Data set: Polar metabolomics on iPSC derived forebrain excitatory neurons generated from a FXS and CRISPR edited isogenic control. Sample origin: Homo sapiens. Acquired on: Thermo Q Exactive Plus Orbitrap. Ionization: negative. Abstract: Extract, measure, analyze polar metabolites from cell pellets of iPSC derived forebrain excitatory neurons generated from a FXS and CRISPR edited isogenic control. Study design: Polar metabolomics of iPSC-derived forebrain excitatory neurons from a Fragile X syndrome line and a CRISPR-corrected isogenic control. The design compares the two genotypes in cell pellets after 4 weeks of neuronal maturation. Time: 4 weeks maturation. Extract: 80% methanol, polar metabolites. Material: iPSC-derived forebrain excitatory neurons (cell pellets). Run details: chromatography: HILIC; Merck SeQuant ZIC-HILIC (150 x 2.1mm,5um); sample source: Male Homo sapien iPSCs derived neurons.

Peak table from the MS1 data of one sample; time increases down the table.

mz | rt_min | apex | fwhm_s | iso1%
116.034 | 9.32 | 5.5e4 | 49 | -
176.057 | 9.32 | 5.1e4 | 13 | -
135.019 | 9.32 | 5.0e4 | 16 | -
118.003 | 9.32 | 4.8e4 | 9 | -
126.030 | 9.32 | 4.1e4 | 33 | -
231.998 | 9.32 | 3.9e4 | 10 | -
201.089 | 9.32 | 3.8e4 | 16 | -
212.057 | 9.32 | 3.7e4 | 14 | -
119.034 | 9.32 | 3.6e4 | 16 | -
140.071 | 9.32 | 3.5e4 | 32 | -
218.104 | 9.32 | 3.4e4 | 12 | -
141.030 | 9.32 | 3.3e4 | 9 | -
232.010 | 9.35 | 1.8e5 | 11 | -
168.990 | 9.35 | 1.5e5 | 12 | -
177.040 | 9.35 | 7.7e4 | 39 | -
258.038 | 9.35 | 6.1e4 | 9 | -
246.968 | 9.35 | 5.9e4 | 7 | -
130.929 | 9.35 | 4.4e4 | 43 | -
272.003 | 9.35 | 4.0e4 | 10 | -
167.107 | 9.35 | 3.3e4 | 32 | -
613.141 | 9.35 | 9.4e4 | 10 | 21
203.067 | 9.37 | 1.7e5 | 12 | -
111.008 | 9.37 | 1.6e5 | 9 | -
132.867 | 9.37 | 9.2e4 | 16 | -
233.078 | 9.37 | 8.6e4 | 12 | -
302.534 | 9.37 | 5.8e4 | 12 | 35
174.946 | 9.37 | 4.0e4 | 19 | -
203.019 | 9.37 | 3.8e4 | 10 | -
251.004 | 9.37 | 3.6e4 | 10 | -
182.963 | 9.40 | 7.2e4 | 46 | -
227.992 | 9.40 | 5.1e4 | 49 | -
628.057 | 9.40 | 4.1e4 | 10 | 19
80.964 | 9.42 | 2.8e5 | 12 | -
90.970 | 9.42 | 2.3e5 | 98 | -
165.091 | 9.42 | 6.6e4 | 39 | -
160.024 | 9.42 | 5.3e4 | 15 | -
156.942 | 9.42 | 4.4e4 | 12 | -
83.012 | 9.42 | 4.4e4 | 28 | -
189.040 | 9.42 | 4.0e4 | 20 | -
162.959 | 9.45 | 4.5e4 | 13 | -
136.051 | 9.47 | 2.8e5 | 9 | -
173.008 | 9.47 | 2.5e5 | 15 | 10
172.957 | 9.47 | 2.3e5 | 12 | -
111.008 | 9.47 | 1.6e5 | 13 | -
116.927 | 9.47 | 9.2e4 | 23 | -
100.984 | 9.47 | 8.5e4 | 99 | -
154.946 | 9.47 | 8.0e4 | 12 | -
98.966 | 9.47 | 5.3e4 | 45 | -
93.044 | 9.47 | 5.1e4 | 27 | -
162.030 | 9.47 | 4.5e4 | 16 | -
110.071 | 9.47 | 3.7e4 | 17 | -
167.057 | 9.47 | 3.7e4 | 26 | -
98.035 | 9.47 | 3.6e4 | 7 | -
170.046 | 9.49 | 3.9e4 | 7 | -
117.055 | 9.49 | 3.4e4 | 20 | -
151.039 | 9.49 | 3.2e4 | 22 | -
116.906 | 9.52 | 1.7e5 | 107 | -
193.024 | 9.52 | 5.6e4 | 13 | -
278.013 | 9.52 | 5.4e4 | 8 | -
135.970 | 9.52 | 4.5e4 | 33 | -
158.126 | 9.52 | 3.4e4 | 35 | -
409.060 | 9.52 | 1.4e5 | 7 | 19
74.992 | 9.54 | 9.2e4 | 20 | -
229.083 | 9.54 | 8.3e4 | 16 | -
201.986 | 9.54 | 3.6e4 | 7 | -
241.960 | 9.54 | 3.5e4 | 9 | -
321.094 | 9.57 | 1.9e5 | 16 | 12
356.037 | 9.57 | 1.8e5 | 6 | 10
145.013 | 9.57 | 1.3e5 | 16 | -
71.012 | 9.57 | 1.2e5 | 15 | -
275.125 | 9.57 | 7.2e4 | 9 | -
217.989 | 9.57 | 6.7e4 | 6 | -
297.009 | 9.57 | 5.9e4 | 7 | -
161.993 | 9.57 | 4.9e4 | 13 | -
153.030 | 9.57 | 3.7e4 | 16 | -
218.104 | 9.57 | 3.4e4 | 15 | -
374.987 | 9.57 | 3.2e4 | 7 | -
323.078 | 9.57 | 4.2e4 | 7 | -
85.028 | 9.59 | 2.6e5 | 45 | -
303.013 | 9.59 | 1.8e5 | 5 | 3
72.992 | 9.59 | 1.8e5 | 29 | -
157.013 | 9.59 | 1.2e5 | 13 | -
444.032 | 9.59 | 4.3e4 | 5 | -
334.055 | 9.59 | 4.4e4 | 5 | -
163.024 | 9.61 | 2.1e5 | 23 | -
281.031 | 9.61 | 2.0e5 | 6 | -
400.990 | 9.61 | 7.3e4 | 6 | -
209.030 | 9.61 | 7.1e4 | 7 | -
312.995 | 9.61 | 6.9e4 | 7 | -
90.932 | 9.61 | 3.8e4 | 33 | -
259.971 | 9.62 | 1.9e5 | 7 | -
332.969 | 9.62 | 3.7e4 | 4 | -
297.956 | 9.62 | 3.6e4 | 6 | -
189.077 | 9.64 | 2.2e5 | 17 | -
198.078 | 9.64 | 2.0e5 | 17 | -
160.051 | 9.64 | 2.0e5 | 12 | -
202.072 | 9.64 | 2.0e5 | 35 | -
146.035 | 9.64 | 1.8e5 | 16 | -
173.082 | 9.64 | 1.6e5 | 16 | -
216.089 | 9.64 | 1.5e5 | 9 | -
